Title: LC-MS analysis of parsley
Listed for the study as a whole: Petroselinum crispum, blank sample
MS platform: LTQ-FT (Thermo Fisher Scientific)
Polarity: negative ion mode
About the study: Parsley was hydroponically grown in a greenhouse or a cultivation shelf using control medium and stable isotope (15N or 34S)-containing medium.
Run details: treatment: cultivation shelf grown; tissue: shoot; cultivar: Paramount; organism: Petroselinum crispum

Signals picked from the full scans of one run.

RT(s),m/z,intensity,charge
2910,181.072,2.5e4,-
2910,679.112,2.2e4,-
2912,1135.354,1.1e5,1
2912,789.683,4.2e4,-
2912,1147.377,2.7e4,1
2912,715.128,2.3e4,-
2914,1141.272,7.8e4,1
2914,1095.359,3.2e4,1
2914,457.208,2.8e4,-
2914,878.212,2.7e4,2
2914,814.177,2.6e4,-
2914,591.266,2.1e4,-
2916,883.325,9.6e4,1
2916,545.188,5.5e4,-
2916,625.308,3.0e4,-
2916,445.208,2.6e4,-
2918,1125.368,1.2e5,1
2918,927.315,4.5e4,1
2920,1024.347,9.6e4,1
2920,614.185,5.6e4,-
2920,789.667,4.2e4,-
2920,1381.888,3.8e4,-
2920,683.172,3.4e4,-
2920,1179.344,2.9e4,-
2920,921.274,2.3e4,-
2920,345.485,2.3e4,-
2920,1364.327,2.2e4,-
2922,614.191,6.1e4,-
2922,679.127,5.2e4,-
2922,552.774,5.2e4,-
2922,633.183,4.1e4,1
2922,609.204,3.5e4,-
2922,1105.520,3.5e4,-
2922,843.294,2.9e4,1
2922,1107.219,2.8e4,-
2922,502.521,2.7e4,-
2924,561.146,4.3e4,-
2926,682.169,1.2e5,-
2926,682.160,1.1e5,-
2926,637.169,6.4e4,1
2928,875.356,9.3e4,1
2928,1360.245,7.0e4,1
2928,473.130,5.3e4,1
2928,787.267,4.9e4,1
2928,893.217,4.5e4,1
2928,1108.243,3.0e4,-
2928,967.348,2.8e4,-
2928,1361.228,2.5e4,-
2930,493.229,7.7e4,1
2930,614.164,5.9e4,-
2930,1127.380,5.6e4,1
2930,1381.840,4.0e4,-
2930,871.324,3.4e4,1
2930,1105.475,3.3e4,-
2930,502.502,2.9e4,-
2930,325.149,2.3e4,-
2932,614.176,5.1e4,-
2932,1107.330,2.4e4,1
2934,1020.738,7.7e4,-
2934,893.719,4.5e4,2
2934,1021.239,3.9e4,-
2934,385.142,2.9e4,-
2934,949.466,2.7e4,-
2934,1201.494,2.7e4,-
2934,679.183,2.2e4,-
2936,567.339,4.4e4,-
2936,919.345,3.1e4,-
2936,845.309,2.2e4,-
2938,519.215,5.5e4,-
2938,729.098,4.9e4,-
2938,614.153,2.7e4,-
2938,135.833,2.4e4,-
2940,690.930,5.2e4,-
2940,1171.375,4.1e4,1
2940,789.632,4.0e4,-
2940,345.472,2.3e4,-
2941,1169.506,2.9e4,-
2941,678.270,2.8e4,-
2941,677.299,2.2e4,-
2943,1355.574,6.4e4,1
2943,690.948,5.1e4,-
2943,552.760,4.5e4,-
2943,811.305,2.6e4,-
2943,345.475,2.5e4,-
2943,502.510,2.5e4,-
2943,921.252,2.3e4,-
2943,575.199,2.2e4,-
2944,565.323,4.2e4,-
2946,690.967,4.3e4,-
2946,1199.478,2.4e4,-
2947,1327.432,3.4e4,1
2947,693.276,2.4e4,-
2947,575.141,2.4e4,-
2949,1125.369,1.1e5,1
2949,596.214,8.2e4,-
2949,614.180,4.9e4,-
2949,837.340,4.2e4,1
2949,679.128,3.8e4,-
2949,1123.501,3.5e4,1
2949,593.151,3.5e4,-
2949,789.648,3.3e4,-
2949,1105.495,3.1e4,-
2949,368.510,2.2e4,-
2951,455.213,9.3e4,1
2951,873.340,7.2e4,1
2951,1089.368,5.0e4,1
2951,1413.435,5.0e4,1
2951,409.208,3.3e4,-
2951,1320.366,2.4e4,1
2951,939.279,2.2e4,1
2953,445.208,6.0e4,1
2955,1163.276,7.8e4,1
2955,1191.307,4.5e4,1
2955,1133.264,3.6e4,1
2955,1095.359,3.4e4,1
2955,511.240,3.3e4,-
2956,1047.229,2.7e4,2
2958,565.214,6.9e4,1
2958,1032.223,4.3e4,2
2958,1101.369,2.8e4,1
2959,1075.223,7.5e4,2
2959,651.154,5.1e4,1
2959,1137.370,4.2e4,1
2959,614.159,3.6e4,-
2959,690.928,3.1e4,-
2959,1381.823,2.4e4,-
2961,1385.294,5.5e4,1
2961,421.208,4.1e4,1
2961,181.071,2.8e4,-
2962,1103.217,8.1e4,2
2962,692.141,7.7e4,2
2962,1060.219,6.3e4,2
2962,735.642,5.5e4,1
2962,1193.359,4.9e4,1
2962,691.151,4.0e4,-
2962,736.125,3.0e4,-
2962,1247.299,2.7e4,1
2962,587.141,2.6e4,-
2962,1471.293,2.4e4,1
2964,413.218,6.0e4,1
2964,1107.358,3.5e4,1
2964,735.158,3.0e4,-
2964,691.262,2.8e4,1
2964,735.164,2.5e4,-
2964,695.350,2.3e4,1
2964,915.423,2.3e4,-
2964,1017.217,2.2e4,2
2965,738.149,6.8e4,-
2965,459.224,6.3e4,1
2967,483.209,8.1e4,1
2967,635.256,7.7e4,1
2967,651.155,6.1e4,-
2967,453.104,4.8e4,1
2967,905.440,3.8e4,-
2968,613.271,2.6e4,1
2968,690.960,2.4e4,-
2972,993.289,7.5e4,1
2972,607.203,5.9e4,1
2972,606.155,5.5e4,-
2972,699.166,2.2e4,2
2973,663.193,1.2e5,1
2973,563.141,2.6e4,1
2975,789.282,4.5e4,1
2975,777.225,3.0e4,1
2975,591.172,2.4e4,-
2975,933.267,2.4e4,1
2975,841.408,2.2e4,1
2977,607.334,7.1e4,1
2977,1127.384,5.4e4,1
2977,614.180,2.7e4,-
2979,915.445,6.4e4,1
2979,609.146,3.6e4,-
2979,510.219,3.4e4,1
2979,689.302,3.2e4,1
2980,489.198,8.3e4,1
2982,1183.374,3.9e4,1
2982,633.183,2.5e4,1
2986,711.308,6.4e4,1
2988,691.151,1.2e5,1
2988,565.323,1.1e5,1
2990,703.281,5.0e4,1
2992,551.141,7.0e4,1
2992,1067.327,2.2e4,1
2994,681.370,1.2e5,1
2994,269.046,9.0e4,-
2994,419.192,4.5e4,1
2994,653.172,4.4e4,1
2994,637.214,4.2e4,1
2994,1069.248,3.9e4,1
2994,513.155,3.1e4,-
2994,553.157,2.2e4,-
2996,373.187,2.2e4,-
2998,935.284,1.2e5,1
2998,753.392,7.6e4,1
2998,575.141,5.7e4,-
2998,1125.275,4.8e4,1
2998,1131.357,4.2e4,-
2998,737.269,3.0e4,-
3001,939.316,1.1e5,1
3001,842.174,5.7e4,2
